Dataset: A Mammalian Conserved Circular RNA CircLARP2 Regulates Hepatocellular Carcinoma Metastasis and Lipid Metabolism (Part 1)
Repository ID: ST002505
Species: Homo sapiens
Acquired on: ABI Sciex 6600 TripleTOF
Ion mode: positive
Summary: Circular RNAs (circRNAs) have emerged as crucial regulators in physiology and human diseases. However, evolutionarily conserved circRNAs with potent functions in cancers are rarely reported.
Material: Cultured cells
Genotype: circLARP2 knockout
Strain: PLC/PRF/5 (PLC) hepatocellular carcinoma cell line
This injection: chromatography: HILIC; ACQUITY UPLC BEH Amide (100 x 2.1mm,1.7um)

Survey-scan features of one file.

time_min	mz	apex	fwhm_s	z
6.16	212.100	6.6e3	3	-
6.16	323.061	5.7e3	5	-
6.16	367.116	5.4e3	3	-
6.16	192.075	5.4e3	4	-
6.16	550.763	4.5e3	3	-
6.16	72.081	4.5e3	4	-
6.16	345.047	3.4e3	3	-
6.16	293.081	3.1e3	3	-
6.16	1094.519	2.5e3	3	1
6.16	194.115	2.3e3	3	-
6.16	109.074	2.3e3	5	-
6.16	190.117	2.3e3	5	-
6.17	301.082	2.0e4	5	-
6.17	217.153	1.2e4	5	1
6.17	150.057	9.2e3	5	-
6.17	118.086	9.0e3	5	-
6.17	1078.548	8.1e3	6	1
6.17	101.059	7.0e3	4	-
6.17	100.074	3.2e3	4	-
6.17	1056.558	3.1e3	3	1
6.17	366.137	2.8e3	5	-
6.18	1078.542	8.6e3	4	1
6.18	799.426	7.8e3	3	-
6.18	663.231	6.7e3	2	-
6.18	156.101	5.9e3	3	-
6.18	821.408	5.7e3	4	-
6.19	407.113	9.7e3	2	-
6.19	421.130	8.3e3	4	-
6.19	542.254	6.5e3	5	-
6.19	724.225	4.4e3	2	-
6.19	580.161	2.4e3	5	-
6.21	302.072	1.0e4	7	-
6.21	678.230	5.5e3	3	1
6.21	691.225	3.6e3	9	1
6.21	403.220	3.3e3	4	-
6.21	595.144	3.3e3	8	-
6.21	463.154	2.5e3	10	-
6.21	948.325	2.3e3	6	-
6.22	417.235	1.2e4	4	-
6.22	198.974	7.5e3	3	-
6.22	713.177	5.5e3	6	-
6.22	226.083	4.2e3	12	-
6.22	563.187	4.0e3	8	-
6.22	816.280	2.4e3	4	-
6.23	86.096	2.1e4	6	-
6.23	545.175	6.0e3	4	-
6.23	124.999	4.5e3	5	-
6.23	356.080	4.2e3	6	-
6.23	240.098	3.2e3	8	-
6.23	1067.359	2.8e3	4	-
6.24	184.072	2.1e4	8	-
6.24	554.171	1.8e4	8	-
6.24	203.049	1.8e4	4	-
6.24	537.697	1.3e4	3	-
6.24	773.316	1.3e4	3	1
6.24	811.279	9.9e3	6	-
6.24	794.796	7.5e3	4	-
6.24	573.138	4.1e3	5	-
6.24	441.172	3.0e3	6	-
6.24	71.072	3.0e3	4	-
6.24	798.296	2.8e3	5	-
6.25	666.241	1.8e4	4	-
6.25	272.122	6.7e3	4	-
6.25	791.821	6.5e3	5	1
6.25	236.994	5.4e3	7	-
6.25	456.075	5.3e3	9	-
6.25	673.726	3.6e3	4	2
6.25	251.048	3.0e3	4	-
6.25	619.192	2.9e3	8	-
6.26	513.610	5.8e3	6	-
6.26	802.275	5.1e3	6	1
6.26	705.191	4.9e3	4	-
6.27	555.166	1.3e4	8	1
6.27	362.209	9.1e3	6	-
6.27	279.224	7.9e3	4	-
6.27	198.972	6.2e3	4	-
6.27	820.285	3.8e3	6	-
6.27	189.122	3.1e3	4	-
6.27	852.247	2.6e3	6	-
6.28	274.090	6.7e3	6	-
6.28	592.178	5.3e3	4	-
6.28	829.196	3.7e3	7	1
6.29	284.104	1.7e4	6	-
6.29	550.121	6.3e3	4	-
6.29	265.110	5.6e3	18	-
6.29	361.137	4.8e3	3	-
6.29	664.224	4.8e3	4	-
6.29	641.165	3.9e3	3	-
6.29	868.277	3.6e3	4	1
6.29	871.269	3.0e3	3	-
6.30	313.099	1.6e4	5	-
6.30	250.054	7.2e3	9	-
6.30	528.137	6.1e3	4	-
6.30	384.066	5.8e3	2	-
6.30	332.093	5.6e3	5	-
6.30	572.096	4.9e3	6	-
6.30	335.080	3.4e3	3	-
6.30	505.160	3.3e3	3	-
6.30	85.909	3.2e3	80	-
6.30	829.207	2.9e3	6	1
